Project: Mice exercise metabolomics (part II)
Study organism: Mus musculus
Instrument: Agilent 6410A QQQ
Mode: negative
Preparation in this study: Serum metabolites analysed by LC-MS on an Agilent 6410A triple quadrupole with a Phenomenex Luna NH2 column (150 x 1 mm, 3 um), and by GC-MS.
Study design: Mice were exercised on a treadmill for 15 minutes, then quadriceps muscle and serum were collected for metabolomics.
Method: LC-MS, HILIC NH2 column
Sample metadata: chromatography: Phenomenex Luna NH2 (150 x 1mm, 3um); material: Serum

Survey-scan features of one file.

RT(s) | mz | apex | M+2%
580 | 284.272 | 7.7e2 | -
580 | 316.064 | 7.1e2 | -
581 | 160.845 | 1.2e3 | -
582 | 330.921 | 1.1e3 | -
583 | 162.840 | 1.5e3 | -
583 | 261.134 | 1.1e3 | -
583 | 172.833 | 9.9e2 | -
584 | 199.806 | 1.8e3 | -
584 | 159.847 | 1.2e3 | -
584 | 161.843 | 1.2e3 | -
584 | 487.286 | 1.1e3 | -
584 | 288.072 | 8.3e2 | -
585 | 94.927 | 1.3e3 | -
585 | 150.888 | 1.0e3 | -
585 | 329.096 | 8.2e2 | -
585 | 312.908 | 7.6e2 | -
585 | 470.261 | 7.1e2 | -
587 | 330.918 | 1.3e3 | -
587 | 276.052 | 1.0e3 | -
587 | 152.885 | 8.9e2 | -
587 | 194.906 | 7.0e2 | -
588 | 126.905 | 1.1e3 | -
588 | 195.035 | 1.0e3 | -
588 | 198.964 | 7.0e2 | -
589 | 256.237 | 1.5e3 | -
589 | 268.803 | 1.0e3 | -
589 | 259.117 | 8.7e2 | -
590 | 330.981 | 9.9e2 | -
590 | 325.025 | 9.8e2 | -
590 | 185.156 | 8.1e2 | -
590 | 489.282 | 7.5e2 | -
591 | 177.041 | 1.5e3 | -
591 | 129.092 | 1.2e3 | -
591 | 225.083 | 9.9e2 | -
592 | 130.993 | 1.2e3 | -
593 | 173.957 | 9.5e2 | -
593 | 329.102 | 9.5e2 | -
594 | 250.040 | 9.0e2 | -
594 | 142.022 | 8.7e2 | -
594 | 219.846 | 7.6e2 | -
595 | 194.937 | 1.0e3 | -
595 | 174.061 | 8.7e2 | -
595 | 644.959 | 7.4e2 | -
596 | 330.084 | 9.8e2 | -
596 | 254.960 | 9.6e2 | -
596 | 194.987 | 9.5e2 | -
596 | 380.978 | 7.6e2 | -
597 | 174.953 | 9.5e2 | -
598 | 233.043 | 9.9e2 | -
598 | 134.867 | 7.5e2 | -
598 | 316.069 | 7.5e2 | -
599 | 263.055 | 1.6e3 | -
600 | 280.982 | 9.9e2 | -
600 | 257.049 | 9.0e2 | -
602 | 232.924 | 1.6e3 | -
603 | 256.238 | 1.4e3 | -
603 | 168.838 | 8.0e2 | -
604 | 325.025 | 1.2e3 | -
604 | 284.272 | 9.4e2 | -
604 | 594.962 | 7.1e2 | -
605 | 330.977 | 9.8e2 | -
606 | 253.015 | 7.1e2 | -
606 | 326.028 | 7.1e2 | -
606 | 174.059 | 7.1e2 | -
607 | 194.907 | 1.0e3 | -
607 | 174.922 | 7.6e2 | -
607 | 250.986 | 7.6e2 | -
608 | 194.991 | 8.7e2 | -
609 | 250.045 | 9.6e2 | -
609 | 199.169 | 9.5e2 | -
610 | 487.299 | 1.0e3 | -
610 | 880.022 | 1.0e3 | -
610 | 174.956 | 1.0e3 | -
610 | 261.130 | 9.8e2 | -
610 | 347.092 | 8.2e2 | -
610 | 444.974 | 7.7e2 | -
611 | 177.040 | 1.2e3 | -
611 | 331.108 | 7.6e2 | -
611 | 194.986 | 6.9e2 | -
612 | 233.002 | 1.6e3 | -
612 | 162.841 | 1.4e3 | -
612 | 257.048 | 1.0e3 | -
612 | 284.270 | 8.8e2 | -
612 | 277.126 | 7.1e2 | -
613 | 233.044 | 1.0e3 | -
613 | 501.255 | 8.3e2 | -
614 | 224.165 | 7.0e2 | -
615 | 194.937 | 1.0e3 | -
616 | 329.097 | 8.8e2 | -
616 | 250.982 | 7.1e2 | -
617 | 129.093 | 1.1e3 | -
618 | 177.043 | 1.2e3 | -
619 | 257.050 | 9.9e2 | -
619 | 394.978 | 7.4e2 | -
621 | 176.925 | 7.4e2 | -
622 | 288.067 | 1.1e3 | -
622 | 174.953 | 9.3e2 | -
622 | 174.830 | 7.0e2 | -
623 | 134.896 | 1.7e3 | -
623 | 174.923 | 8.6e2 | -
624 | 250.042 | 1.1e3 | -
624 | 199.171 | 1.1e3 | -
624 | 134.867 | 7.1e2 | -
625 | 180.996 | 1.2e3 | -
625 | 263.056 | 1.2e3 | -
625 | 241.219 | 9.9e2 | -
625 | 121.031 | 9.8e2 | -
627 | 170.835 | 1.7e3 | -
627 | 330.983 | 8.7e2 | -
627 | 241.221 | 7.9e2 | -
627 | 727.994 | 7.8e2 | -
628 | 230.917 | 1.2e3 | -
628 | 250.981 | 8.3e2 | -
628 | 195.036 | 7.7e2 | -
628 | 331.108 | 7.6e2 | -
628 | 326.028 | 7.5e2 | -
629 | 330.086 | 9.3e2 | -
629 | 129.058 | 7.5e2 | -
632 | 233.004 | 1.6e3 | -
632 | 255.825 | 1.5e3 | -
632 | 194.908 | 7.6e2 | -
632 | 224.167 | 7.0e2 | -
632 | 256.848 | 7.0e2 | -
633 | 261.134 | 1.0e3 | -
633 | 487.292 | 8.6e2 | -
633 | 494.971 | 7.6e2 | -
634 | 126.907 | 1.7e3 | -
634 | 331.112 | 8.7e2 | -
635 | 250.039 | 8.3e2 | -
635 | 259.820 | 7.0e2 | -
636 | 199.174 | 9.7e2 | -
636 | 265.031 | 9.7e2 | -
636 | 330.979 | 7.9e2 | -
636 | 211.068 | 7.4e2 | -
638 | 160.844 | 1.4e3 | -
638 | 288.070 | 1.0e3 | -
639 | 199.172 | 9.1e2 | -
640 | 233.046 | 1.1e3 | -
640 | 316.066 | 1.1e3 | -
640 | 174.956 | 1.0e3 | -
640 | 280.986 | 9.9e2 | -
640 | 258.847 | 7.5e2 | -
641 | 174.832 | 7.3e2 | -
642 | 177.037 | 1.4e3 | -
642 | 188.941 | 8.9e2 | -
642 | 275.107 | 7.0e2 | -
643 | 225.084 | 7.6e2 | -
643 | 256.852 | 6.9e2 | -
644 | 233.000 | 1.3e3 | -
644 | 174.062 | 9.5e2 | -
644 | 487.293 | 8.6e2 | -
646 | 265.036 | 8.5e2 | -
647 | 263.058 | 1.4e3 | -
647 | 276.057 | 9.0e2 | -
647 | 330.082 | 8.9e2 | -
648 | 156.955 | 9.6e2 | -
649 | 194.939 | 1.4e3 | -
649 | 227.203 | 1.2e3 | -
649 | 958.973 | 1.2e3 | -
649 | 254.967 | 9.7e2 | -
649 | 331.104 | 9.0e2 | -
649 | 194.985 | 6.9e2 | -
650 | 198.963 | 1.1e3 | -
650 | 196.995 | 7.5e2 | -
651 | 198.894 | 9.4e2 | -
651 | 253.021 | 6.9e2 | -
652 | 171.140 | 1.6e3 | -
652 | 276.052 | 9.8e2 | -
653 | 230.987 | 1.3e3 | -
653 | 250.041 | 9.8e2 | -
653 | 280.988 | 9.2e2 | -
654 | 331.113 | 9.2e2 | -
654 | 134.867 | 8.3e2 | -
654 | 152.885 | 7.5e2 | -
656 | 134.974 | 1.0e3 | -
656 | 174.922 | 9.7e2 | -
657 | 177.043 | 1.3e3 | -
658 | 142.022 | 1.0e3 | -
658 | 261.130 | 9.4e2 | -
660 | 129.057 | 8.0e2 | -
660 | 330.978 | 7.6e2 | -
661 | 230.916 | 9.0e2 | -
662 | 325.019 | 1.5e3 | -
662 | 194.931 | 9.7e2 | -
662 | 61.990 | 9.2e2 | -
662 | 174.954 | 9.2e2 | -
662 | 198.967 | 8.9e2 | -
662 | 276.050 | 8.5e2 | -
663 | 250.984 | 8.4e2 | -
663 | 246.899 | 7.7e2 | -
663 | 297.822 | 6.8e2 | -
664 | 487.286 | 1.1e3 | -
664 | 329.093 | 7.9e2 | -
665 | 181.001 | 1.3e3 | -
665 | 254.963 | 9.9e2 | -
665 | 257.053 | 7.4e2 | -
666 | 180.998 | 1.1e3 | -
666 | 254.958 | 1.0e3 | -
667 | 280.984 | 8.7e2 | -
668 | 331.108 | 1.1e3 | -
668 | 188.941 | 1.0e3 | -
668 | 136.893 | 7.0e2 | -
669 | 134.894 | 1.7e3 | -
669 | 1041.040 | 7.1e2 | -
669 | 256.850 | 7.0e2 | -
670 | 325.023 | 1.4e3 | -
670 | 180.927 | 7.3e2 | -
670 | 275.111 | 7.0e2 | -
671 | 263.054 | 1.2e3 | -
671 | 209.069 | 8.9e2 | -
672 | 271.094 | 8.9e2 | -
673 | 98.955 | 1.0e3 | -
673 | 233.048 | 9.7e2 | -
673 | 129.096 | 9.3e2 | -
673 | 250.986 | 9.1e2 | -
673 | 329.099 | 8.1e2 | -
674 | 233.001 | 1.5e3 | -
674 | 297.826 | 7.3e2 | -
675 | 250.044 | 7.0e2 | -
675 | 241.218 | 7.0e2 | -
676 | 170.838 | 1.5e3 | -
676 | 263.058 | 1.3e3 | -
676 | 221.846 | 1.2e3 | -
676 | 246.901 | 7.9e2 | -
676 | 341.034 | 7.6e2 | -
676 | 192.075 | 7.2e2 | -
676 | 289.086 | 6.8e2 | -
677 | 254.962 | 1.3e3 | -
677 | 198.897 | 8.8e2 | -
677 | 417.080 | 8.1e2 | -
678 | 286.916 | 1.4e3 | -
678 | 198.966 | 1.2e3 | -
678 | 256.241 | 1.1e3 | -
678 | 142.024 | 8.9e2 | -
679 | 177.039 | 1.1e3 | -
679 | 256.855 | 8.3e2 | -
679 | 517.266 | 6.9e2 | -
680 | 160.845 | 1.3e3 | -
680 | 174.061 | 8.0e2 | -
681 | 199.805 | 1.2e3 | -
681 | 487.285 | 1.0e3 | -
681 | 968.004 | 7.5e2 | -
682 | 174.954 | 9.7e2 | -
682 | 257.050 | 8.9e2 | -
682 | 501.259 | 8.7e2 | -
682 | 156.955 | 8.0e2 | -
682 | 284.268 | 6.9e2 | -
683 | 230.987 | 9.3e2 | -
683 | 195.037 | 8.6e2 | -
683 | 288.907 | 8.0e2 | -
683 | 227.201 | 8.0e2 | -
684 | 230.919 | 9.5e2 | -
684 | 181.000 | 9.2e2 | -
685 | 329.093 | 9.3e2 | -
686 | 142.022 | 9.1e2 | -
686 | 258.922 | 7.3e2 | -
687 | 347.092 | 9.5e2 | -
687 | 330.081 | 9.4e2 | -
687 | 261.133 | 7.5e2 | -
688 | 221.844 | 1.0e3 | -
688 | 271.089 | 1.0e3 | -
688 | 250.039 | 8.1e2 | -
689 | 198.898 | 8.0e2 | -
691 | 199.171 | 8.1e2 | -
692 | 487.291 | 1.3e3 | -
692 | 192.071 | 9.1e2 | -
692 | 94.982 | 8.5e2 | -
692 | 209.067 | 8.1e2 | -
693 | 316.068 | 8.8e2 | -
693 | 259.821 | 7.5e2 | -
694 | 129.093 | 9.6e2 | -
695 | 198.894 | 8.8e2 | -
695 | 134.867 | 8.3e2 | -
695 | 129.055 | 7.4e2 | -
695 | 152.885 | 7.4e2 | -
696 | 136.937 | 1.3e3 | -
696 | 136.893 | 7.6e2 | -
696 | 388.135 | 7.2e2 | -
697 | 806.989 | 1.2e3 | -
698 | 194.939 | 1.0e3 | -
698 | 180.996 | 9.2e2 | -
698 | 98.954 | 8.9e2 | -
698 | 326.029 | 8.7e2 | -
698 | 156.951 | 8.5e2 | -
698 | 280.985 | 7.3e2 | -
699 | 263.057 | 1.4e3 | -
699 | 470.256 | 9.8e2 | -
700 | 417.071 | 9.0e2 | -
700 | 327.017 | 8.5e2 | -
701 | 331.107 | 1.1e3 | -
702 | 259.816 | 8.2e2 | -
704 | 180.999 | 9.3e2 | -
705 | 288.911 | 8.3e2 | -
706 | 142.022 | 8.5e2 | -
706 | 327.021 | 7.9e2 | -
707 | 94.982 | 8.7e2 | -
708 | 174.829 | 8.1e2 | -
708 | 257.051 | 7.8e2 | -
709 | 134.974 | 1.0e3 | -
709 | 489.286 | 7.9e2 | -
710 | 164.838 | 8.4e2 | -
710 | 501.262 | 6.8e2 | -
711 | 219.847 | 1.7e3 | -
711 | 433.294 | 1.0e3 | -
711 | 261.132 | 9.3e2 | -
711 | 194.907 | 8.8e2 | -
711 | 389.128 | 7.1e2 | -
712 | 195.037 | 8.3e2 | -
712 | 472.250 | 7.0e2 | -
714 | 503.274 | 7.6e2 | -
716 | 339.040 | 1.1e3 | -
716 | 280.988 | 8.0e2 | -
716 | 128.037 | 6.9e2 | -
717 | 121.028 | 8.0e2 | -
717 | 304.063 | 7.0e2 | -
717 | 211.066 | 6.9e2 | -
718 | 168.838 | 1.5e3 | -
718 | 297.825 | 9.3e2 | -
718 | 347.091 | 8.9e2 | -
718 | 230.918 | 8.4e2 | -
718 | 198.965 | 7.7e2 | -
719 | 276.053 | 1.1e3 | -
719 | 233.046 | 9.7e2 | -
719 | 271.094 | 8.0e2 | -
719 | 227.205 | 7.6e2 | -
720 | 221.847 | 1.4e3 | -
720 | 316.063 | 9.3e2 | -
720 | 433.288 | 8.7e2 | -
720 | 254.965 | 7.9e2 | -
721 | 171.140 | 1.4e3 | -
722 | 195.033 | 7.7e2 | -
722 | 449.289 | 7.4e2 | -
722 | 156.958 | 7.2e2 | -
723 | 208.072 | 1.7e3 | -
723 | 330.081 | 9.3e2 | -
723 | 126.908 | 7.5e2 | -
724 | 982.997 | 1.7e3 | -
724 | 284.268 | 8.7e2 | -
725 | 194.938 | 1.2e3 | -
725 | 194.908 | 1.2e3 | -
725 | 174.062 | 7.4e2 | -
726 | 162.839 | 1.7e3 | -
726 | 221.843 | 1.2e3 | -
726 | 173.958 | 1.1e3 | -
727 | 417.074 | 1.1e3 | -
727 | 705.987 | 7.9e2 | -
729 | 134.867 | 1.3e3 | -
729 | 271.085 | 9.6e2 | -
729 | 327.022 | 8.3e2 | -
729 | 136.892 | 7.5e2 | -
731 | 280.984 | 8.3e2 | -
731 | 581.364 | 7.9e2 | -
732 | 339.036 | 1.6e3 | -
732 | 461.277 | 7.3e2 | -
733 | 271.089 | 9.6e2 | -
734 | 126.906 | 1.0e3 | -
734 | 250.041 | 9.3e2 | -
734 | 227.202 | 8.3e2 | -
735 | 173.959 | 1.1e3 | -
735 | 347.091 | 8.4e2 | -
736 | 327.018 | 1.1e3 | -
736 | 259.818 | 1.0e3 | -
738 | 156.952 | 9.1e2 | -
739 | 194.908 | 1.6e3 | -
739 | 607.386 | 6.9e2 | -
740 | 199.807 | 1.6e3 | -
740 | 254.961 | 8.8e2 | -
740 | 261.136 | 8.1e2 | -
740 | 581.369 | 8.0e2 | -
740 | 447.271 | 6.9e2 | -
741 | 177.038 | 9.9e2 | -
741 | 288.071 | 9.4e2 | -
742 | 316.067 | 8.6e2 | -
743 | 263.056 | 1.1e3 | -
743 | 225.082 | 7.3e2 | -
744 | 136.938 | 1.6e3 | -
744 | 489.287 | 9.3e2 | -
746 | 331.105 | 7.7e2 | -
747 | 276.053 | 1.0e3 | -
747 | 329.095 | 7.1e2 | -
748 | 134.893 | 1.4e3 | -
748 | 194.936 | 8.9e2 | -
749 | 341.032 | 7.1e2 | -
750 | 233.041 | 8.3e2 | -
752 | 209.069 | 8.6e2 | -
752 | 195.037 | 7.6e2 | -
753 | 173.961 | 8.0e2 | -
753 | 174.062 | 7.2e2 | -
754 | 347.094 | 1.0e3 | -
754 | 288.068 | 8.3e2 | -
754 | 227.206 | 7.8e2 | -
755 | 331.109 | 1.0e3 | -
755 | 327.025 | 9.3e2 | -
756 | 136.892 | 6.9e2 | -
757 | 132.870 | 1.1e3 | -
758 | 489.280 | 1.0e3 | -
758 | 331.104 | 8.5e2 | -
759 | 330.080 | 8.4e2 | -
760 | 233.928 | 9.6e2 | -
761 | 233.000 | 1.2e3 | -
